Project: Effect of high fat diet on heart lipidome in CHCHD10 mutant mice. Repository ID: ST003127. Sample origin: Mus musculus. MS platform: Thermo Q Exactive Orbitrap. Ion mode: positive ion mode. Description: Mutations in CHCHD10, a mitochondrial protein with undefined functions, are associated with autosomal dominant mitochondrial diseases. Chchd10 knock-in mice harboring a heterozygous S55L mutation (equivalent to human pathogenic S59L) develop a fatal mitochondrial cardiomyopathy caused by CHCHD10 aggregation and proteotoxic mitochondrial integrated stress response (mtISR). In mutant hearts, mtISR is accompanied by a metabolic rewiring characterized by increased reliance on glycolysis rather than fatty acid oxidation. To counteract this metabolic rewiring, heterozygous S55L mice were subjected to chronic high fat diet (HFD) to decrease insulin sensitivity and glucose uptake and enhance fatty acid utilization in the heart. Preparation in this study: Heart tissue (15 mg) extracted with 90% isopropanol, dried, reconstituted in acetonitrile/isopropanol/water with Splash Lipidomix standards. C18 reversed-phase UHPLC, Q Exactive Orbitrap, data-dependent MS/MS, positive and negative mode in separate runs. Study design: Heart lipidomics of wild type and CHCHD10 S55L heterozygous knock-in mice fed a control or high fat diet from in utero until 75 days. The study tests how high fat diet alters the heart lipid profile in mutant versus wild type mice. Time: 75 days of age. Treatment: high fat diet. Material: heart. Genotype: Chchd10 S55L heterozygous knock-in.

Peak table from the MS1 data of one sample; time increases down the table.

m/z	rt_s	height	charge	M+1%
508.2819	1155	1.8e6	-	-
814.5123	1155	1.5e6	-	-
522.5970	1155	1.3e6	-	-
868.6042	1155	9.0e5	-	-
888.6462	1156	2.3e6	1	56
832.5829	1156	8.7e5	-	-
684.5549	1157	5.4e6	1	53
822.5955	1157	2.8e6	1	58
876.5862	1158	1.7e6	-	-
391.2833	1160	8.9e5	-	-
808.6202	1161	1.3e6	-	-
804.6252	1163	3.7e6	1	47
896.6898	1164	3.7e6	1	49
895.6902	1164	3.4e6	-	-
690.5764	1164	2.4e6	1	40
573.4877	1164	1.7e6	1	24
881.6750	1164	1.7e6	1	86
812.5498	1164	1.3e6	-	-
844.6515	1164	9.8e5	-	-
591.4978	1164	9.3e5	-	-
764.5595	1165	5.1e6	1	50
832.5207	1165	3.3e6	1	64
782.5992	1165	1.6e6	-	-
848.6495	1165	1.1e6	-	-
653.5188	1168	1.9e6	-	-
846.6341	1168	1.0e6	-	-
513.5367	1168	3.0e5	-	-
629.5496	1169	3.7e6	1	40
524.5763	1169	2.0e6	-	-
372.3187	1169	9.1e5	-	-
732.5518	1170	5.5e6	1	54
757.5873	1170	5.0e5	-	-
686.5580	1170	3.5e5	-	-
639.4954	1171	3.5e6	1	39
655.4684	1171	2.3e6	-	-
531.4074	1171	2.2e6	1	39
848.2713	1171	1.0e6	-	-
849.2724	1171	9.9e5	-	-
339.2889	1171	8.1e5	-	-
960.7682	1172	5.6e6	1	59
716.5949	1172	4.8e6	1	43
676.5255	1172	4.0e6	1	49
1186.7634	1172	2.4e6	-	-
721.5042	1172	1.1e6	-	-
736.5433	1173	5.5e6	1	52
723.5094	1173	4.6e6	1	54
611.5399	1173	4.6e6	1	35
918.6840	1173	4.1e6	1	81
708.5104	1173	2.2e6	-	-
748.5600	1173	1.8e6	-	-
392.2911	1173	1.4e6	-	-
722.5276	1173	1.1e6	-	-
787.6560	1174	5.3e6	-	-
853.6790	1174	1.7e6	-	-
753.6316	1174	1.4e6	-	-
484.2821	1174	1.4e6	-	-
502.2922	1174	1.3e6	-	-
388.3411	1174	5.9e5	-	-
800.5542	1176	2.8e6	-	-
473.3982	1177	2.8e6	1	45
490.4249	1178	2.5e6	-	-
789.2014	1178	1.3e6	-	-
889.7315	1179	1.2e6	-	-
827.5735	1180	2.9e6	-	-
800.1034	1180	1.9e6	-	-
788.7343	1183	6.5e6	1	48
781.6219	1183	4.5e6	1	59
742.6112	1183	2.4e6	-	-
540.5338	1183	1.8e6	-	-
826.5713	1184	4.4e6	-	-
844.6048	1185	2.7e6	1	59
705.5615	1185	2.4e6	-	-
625.5179	1187	1.8e6	1	52
890.6608	1187	1.7e6	-	-
763.6443	1187	1.5e6	-	-
655.5646	1188	3.6e6	1	59
815.7133	1188	2.9e6	-	-
587.5383	1188	1.3e6	-	-
818.5640	1189	6.1e6	1	49
767.5780	1189	2.2e6	-	-
734.6028	1189	1.6e6	1	38
791.5801	1189	1.4e6	-	-
773.5823	1189	1.1e6	-	-
767.5393	1189	6.3e5	-	-
916.7439	1191	4.8e6	1	63
313.2732	1191	1.0e6	-	-
718.5361	1191	8.8e5	-	-
868.6049	1191	8.5e5	1	57
532.4388	1192	5.8e6	1	38
833.6503	1192	2.7e6	1	50
790.5783	1192	1.8e6	-	-
642.5167	1192	7.9e5	-	-
643.5272	1192	7.4e5	-	-
596.5240	1192	6.5e5	-	-
798.6346	1193	3.6e6	1	54
552.5347	1193	3.2e6	1	28
750.5376	1194	4.6e6	1	47
610.6242	1194	2.9e6	1	40
534.5242	1194	2.9e6	1	43
1074.0609	1194	2.5e6	1	95
575.4904	1194	1.7e6	1	25
282.2786	1194	1.3e6	-	-
582.5944	1194	1.2e6	-	-
583.5965	1194	8.0e5	-	-
662.5607	1194	5.6e5	-	-
721.5923	1194	5.1e5	-	-
612.1815	1194	4.7e5	-	-
283.2819	1194	4.7e5	-	-
852.6459	1195	5.7e6	1	69
807.6341	1195	4.8e6	1	60
559.5164	1195	4.5e6	1	36
852.5850	1195	3.5e6	1	47
816.5546	1195	1.6e6	1	41
581.5719	1195	1.5e6	1	28
663.4949	1195	1.5e6	1	41
596.6088	1195	1.4e6	1	37
705.4864	1195	1.2e6	1	48
595.5874	1195	1.1e6	-	-
1096.0431	1195	8.4e5	1	100
667.5289	1195	8.2e5	-	-
679.4691	1195	7.2e5	-	-
834.5413	1195	5.6e5	-	-
804.5887	1196	5.0e6	1	54
689.5103	1196	2.3e6	1	53
766.5358	1196	1.4e6	-	-
724.5630	1196	1.2e6	1	66
828.5739	1196	7.7e5	-	-
860.6123	1196	7.3e5	-	-
921.5908	1196	6.7e5	-	-
798.5382	1196	6.1e5	-	-
793.6510	1196	6.0e5	-	-
665.5099	1196	4.9e5	-	-
873.6868	1196	4.1e5	-	-
770.6029	1196	3.8e5	-	-
844.6433	1198	5.0e6	1	56
584.5608	1198	1.1e6	-	-
775.6050	1198	1.1e6	-	-
775.5448	1198	6.3e5	-	-
832.5810	1198	6.2e5	-	-
520.5083	1198	4.6e5	-	-
622.5397	1199	1.7e6	1	35
827.6190	1199	1.3e6	1	60
736.5850	1199	4.8e5	-	-
865.5705	1199	3.6e5	-	-
832.5216	1199	3.4e5	-	-
816.5237	1200	1.9e6	1	37
704.5943	1200	1.6e6	1	48
780.6256	1200	1.5e6	-	-
578.5504	1200	1.4e6	1	49
560.5397	1200	1.3e6	1	51
822.5390	1200	8.6e5	-	-
1177.7791	1200	7.7e5	1	73
830.5649	1200	6.4e5	-	-
1155.8001	1201	3.2e6	1	76
879.6954	1201	8.2e5	1	51
637.5560	1201	7.8e5	1	45
1025.7348	1201	6.9e5	1	78
415.2106	1201	3.1e5	-	-
731.5765	1202	3.2e6	1	26
710.5697	1202	1.5e6	1	58
540.5331	1202	1.3e6	1	33
890.6609	1202	1.1e6	1	88
608.5245	1202	9.1e5	1	44
768.5851	1202	7.4e5	-	-
742.5365	1202	6.1e5	1	66
579.5333	1202	4.6e5	-	-
510.2978	1202	3.0e5	-	-
600.5315	1202	2.9e5	-	-
784.5821	1203	2.1e6	1	53
874.6671	1203	2.1e6	1	60
794.6086	1203	1.4e6	-	-
776.6604	1203	6.4e5	-	-
990.7427	1203	5.6e5	1	54
745.6202	1203	5.2e5	-	-
717.5902	1203	3.7e5	-	-
703.5751	1203	2.9e5	-	-
768.6253	1203	2.8e5	-	-
600.5066	1204	1.0e6	-	-
731.6077	1204	8.4e5	1	50
783.5731	1204	7.7e5	-	-
735.5717	1204	6.7e5	-	-
786.5260	1204	6.3e5	-	-
786.5371	1204	4.7e5	-	-
603.5341	1204	3.7e5	1	48
653.5486	1204	2.8e5	-	-
822.5988	1206	3.2e6	1	72
730.6097	1206	8.4e5	-	-
1163.7492	1206	6.1e5	1	79
943.7188	1206	2.8e5	-	-
847.6903	1207	1.3e6	1	71
791.5391	1207	7.9e5	-	-
670.5606	1207	7.6e5	1	42
964.7293	1207	6.5e5	1	50
1180.7742	1207	5.7e5	1	79
830.5190	1207	4.9e5	-	-
848.6509	1208	4.7e6	1	67
784.5245	1208	3.2e6	1	44
337.2731	1208	2.4e6	-	-
1134.7872	1208	7.0e5	1	66
932.7025	1208	7.0e5	1	81
